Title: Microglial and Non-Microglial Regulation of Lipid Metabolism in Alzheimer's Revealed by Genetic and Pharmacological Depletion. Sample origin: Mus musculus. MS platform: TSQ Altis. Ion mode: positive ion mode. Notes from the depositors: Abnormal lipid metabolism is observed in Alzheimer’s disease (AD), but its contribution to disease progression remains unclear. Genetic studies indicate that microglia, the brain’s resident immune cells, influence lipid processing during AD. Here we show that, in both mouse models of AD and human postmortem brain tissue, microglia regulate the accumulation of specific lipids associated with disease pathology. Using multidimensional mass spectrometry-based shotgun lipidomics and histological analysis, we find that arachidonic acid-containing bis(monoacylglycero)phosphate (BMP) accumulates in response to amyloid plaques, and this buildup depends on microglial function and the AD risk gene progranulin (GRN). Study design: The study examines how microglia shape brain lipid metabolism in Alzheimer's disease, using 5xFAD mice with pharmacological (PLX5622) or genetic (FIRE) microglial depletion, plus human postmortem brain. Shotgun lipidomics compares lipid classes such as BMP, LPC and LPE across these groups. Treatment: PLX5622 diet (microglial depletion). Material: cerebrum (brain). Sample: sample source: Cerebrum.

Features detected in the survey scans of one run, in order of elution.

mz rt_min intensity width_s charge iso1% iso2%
669.9 0.10 6.0e5 9 - - -
549.5 0.10 4.5e5 8 - - -
808.4 0.10 4.1e5 6 - - -
636.0 0.10 3.9e5 9 - - -
650.6 0.10 2.7e5 5 - - -
541.7 0.11 4.7e5 10 - - -
677.0 0.11 4.6e5 10 - - -
610.7 0.11 3.9e5 7 - - -
691.1 0.12 2.4e5 9 - - -
545.9 0.12 2.4e5 8 - - -
749.0 0.12 2.1e5 5 - - -
776.2 0.12 2.1e5 10 - - -
568.5 0.14 3.2e5 5 - - -
778.7 0.14 3.2e5 7 - - -
619.7 0.15 1.2e6 7 - - -
733.0 0.15 3.2e5 6 - - -
668.2 0.15 3.2e5 10 - - -
582.7 0.16 5.9e5 9 - - -
731.9 0.16 3.2e5 10 - - -
594.8 0.16 2.8e5 7 - - -
649.8 0.16 2.2e5 7 - - -
687.1 0.16 2.0e5 5 - - -
618.8 0.17 1.1e6 4 - - -
623.5 0.17 6.3e5 4 - - -
661.3 0.17 5.4e5 3 - - -
666.1 0.17 3.5e5 13 - - -
663.8 0.17 2.4e5 6 - - -
701.8 0.17 2.1e5 5 - - -
776.9 0.17 2.1e5 10 - - -
825.2 0.19 2.6e5 4 - - -
828.3 0.20 2.9e5 5 - - -
594.0 0.20 2.6e5 5 - - -
727.8 0.20 1.5e5 4 - - -
531.5 0.21 2.5e5 5 - - -
689.0 0.21 2.4e5 7 - - -
750.9 0.21 1.7e5 4 - - -
522.9 0.22 2.5e5 7 - - -
532.4 0.23 3.7e5 11 - - -
604.7 0.26 5.8e5 6 - - -
